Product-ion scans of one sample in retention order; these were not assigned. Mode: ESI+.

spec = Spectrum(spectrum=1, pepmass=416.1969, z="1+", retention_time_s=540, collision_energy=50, MZ=[55.9295,136.0482,154.0585,156.0592], RelativeIntensity=[42,56,100,54])

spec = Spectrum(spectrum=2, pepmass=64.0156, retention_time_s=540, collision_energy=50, MZ=[44.6534,53.8748], RelativeIntensity=[98,100])

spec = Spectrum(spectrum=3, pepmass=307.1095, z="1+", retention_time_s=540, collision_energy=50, MZ=[134.0190,152.8789,171.0431,176.0402], RelativeIntensity=[43,14,16,100])

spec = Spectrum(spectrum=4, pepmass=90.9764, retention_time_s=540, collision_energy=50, MZ=[40.9050,44.0494,45.0464,45.0528,48.9510,55.0158], RelativeIntensity=[66,68,65,100,55,57])

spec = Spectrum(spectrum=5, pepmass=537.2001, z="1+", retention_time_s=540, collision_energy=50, MZ=[102.0814,233.9676,354.2487,406.1297], RelativeIntensity=[96,93,100,94])

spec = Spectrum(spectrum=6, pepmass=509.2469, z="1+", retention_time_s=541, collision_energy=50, MZ=[70.8069,123.5624,124.0194,144.9922,247.1102], RelativeIntensity=[41,47,39,58,100])

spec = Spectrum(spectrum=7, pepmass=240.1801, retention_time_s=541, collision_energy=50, MZ=[63.8699,81.4687,119.3608,158.3391,183.3458], RelativeIntensity=[99,100,85,79,80])

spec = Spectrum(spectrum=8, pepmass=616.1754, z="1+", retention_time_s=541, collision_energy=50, MZ=[244.9545,270.9208,353.2486,482.1169,483.1256,497.1422,498.1496,557.1621,616.1755], RelativeIntensity=[4,5,4,7,13,54,71,82,100])

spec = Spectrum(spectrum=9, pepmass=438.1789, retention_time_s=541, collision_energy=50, MZ=[88.9055,89.0599,102.0539,134.0194,176.0409,190.8215,263.7279], RelativeIntensity=[13,18,14,17,100,16,14])

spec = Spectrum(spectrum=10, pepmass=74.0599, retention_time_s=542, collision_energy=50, MZ=[46.0651,74.0600], RelativeIntensity=[100,6])

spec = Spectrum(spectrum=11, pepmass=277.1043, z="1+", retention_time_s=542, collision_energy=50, MZ=[66.0754,72.9124,146.0999,155.0477,250.8731], RelativeIntensity=[87,87,90,95,100])

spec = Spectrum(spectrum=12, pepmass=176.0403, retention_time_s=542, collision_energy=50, MZ=[82.0378,86.9930,101.9836,134.0188,150.1622,158.0304,176.0404], RelativeIntensity=[17,42,20,100,21,34,35])

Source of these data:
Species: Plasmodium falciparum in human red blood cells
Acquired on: Thermo Orbitrap Exploris 240
Time: 8 h
Strain: PfD7-GFP
Dose: 41 µM
Health: infected
Material: red blood cells
This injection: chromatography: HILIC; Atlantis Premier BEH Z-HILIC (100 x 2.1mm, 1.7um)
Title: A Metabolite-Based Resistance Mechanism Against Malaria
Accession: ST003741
